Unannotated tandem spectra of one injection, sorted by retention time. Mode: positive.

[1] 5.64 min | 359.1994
82.066: 3
98.061: 3
110.060: 21
166.086: 3
166.123: 100
177.088: 20
194.118: 21
200.107: 9
207.099: 7
313.191: 2
359.194: 4

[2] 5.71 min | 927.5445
91.926: 3
137.023: 18
141.160: 3
146.165: 3
194.081: 100
211.108: 5
241.270: 3
265.155: 11
282.180: 20
290.034: 3
302.170: 3
366.204: 3
438.188: 40
510.423: 3
546.049: 3
927.549: 12

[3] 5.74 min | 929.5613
137.023: 17
194.081: 100
211.108: 3
265.154: 9
268.264: 2
282.181: 20
285.144: 2
302.169: 4
324.191: 3
366.203: 2
438.187: 39
911.544: 2
929.558: 19

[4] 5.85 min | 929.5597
134.073: 2
137.023: 22
194.081: 100
195.085: 2
211.108: 5
265.155: 9
282.182: 24
285.145: 3
302.171: 5
324.191: 4
392.182: 3
438.186: 44
542.327: 3
848.281: 3
924.240: 3
929.556: 18

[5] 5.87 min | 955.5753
137.023: 19
194.081: 100
211.108: 4
265.155: 9
282.181: 22
285.145: 3
294.279: 2
302.171: 4
324.192: 3
366.202: 2
396.176: 3
438.187: 41
518.400: 2
955.574: 15

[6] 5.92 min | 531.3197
126.022: 28
197.132: 4
208.064: 15
209.132: 5
216.133: 5
225.128: 4
225.162: 4
227.143: 10
235.148: 4
253.158: 9
288.118: 100
293.226: 3
307.242: 3
317.226: 14
327.171: 4
335.237: 61
353.247: 11
460.252: 46
478.194: 4
478.262: 78
496.273: 34
514.279: 5

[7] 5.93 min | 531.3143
86.097: 5
126.022: 31
197.133: 9
199.147: 5
208.064: 25
211.150: 6
227.143: 13
235.149: 12
241.160: 5
253.159: 8
261.167: 6
279.174: 6
288.118: 39
317.228: 16
327.173: 11
335.237: 84
353.249: 21
378.174: 7
460.251: 78
478.262: 100
496.273: 49
514.285: 16

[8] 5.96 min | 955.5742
137.023: 17
194.081: 100
211.108: 6
265.156: 8
282.181: 21
285.146: 3
302.170: 3
324.192: 4
366.202: 2
438.187: 42
518.396: 3
538.538: 2
955.574: 18

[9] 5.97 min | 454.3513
86.097: 14
91.989: 4
150.128: 4
178.124: 6
182.118: 11
195.150: 27
196.133: 18
210.112: 5
210.149: 9
227.139: 7
241.154: 7
249.196: 29
257.818: 4
263.212: 30
295.202: 71
309.217: 100
310.249: 12
355.261: 10
370.272: 8
373.274: 5
413.267: 5
454.353: 65

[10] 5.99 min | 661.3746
163.073: 90
177.088: 100
207.099: 79
209.114: 10
237.109: 5
239.125: 64
253.141: 13
269.135: 2
283.151: 42
285.167: 3
301.162: 6
313.162: 2
315.177: 9
329.193: 3
333.188: 3
359.203: 4
377.214: 5
597.322: 6

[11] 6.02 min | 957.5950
137.023: 15
194.081: 100
211.108: 2
265.155: 8
282.181: 20
285.145: 3
302.170: 3
324.191: 3
366.203: 2
396.176: 3
421.160: 3
438.187: 48
957.591: 19

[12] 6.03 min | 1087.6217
90.070: 5
97.045: 4
148.004: 32
190.052: 4
220.255: 5
251.241: 4
386.267: 5
395.256: 32
413.267: 28
463.275: 4
484.251: 32
502.261: 36
520.272: 31
520.337: 7
538.282: 100

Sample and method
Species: Alteromonas
Mass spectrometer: Q Exactive
This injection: extract: PPL SPE, acidified to pH 2; method: native ESI with post-column iron addition; medium: iron-free medium; genotype: wild type
Project: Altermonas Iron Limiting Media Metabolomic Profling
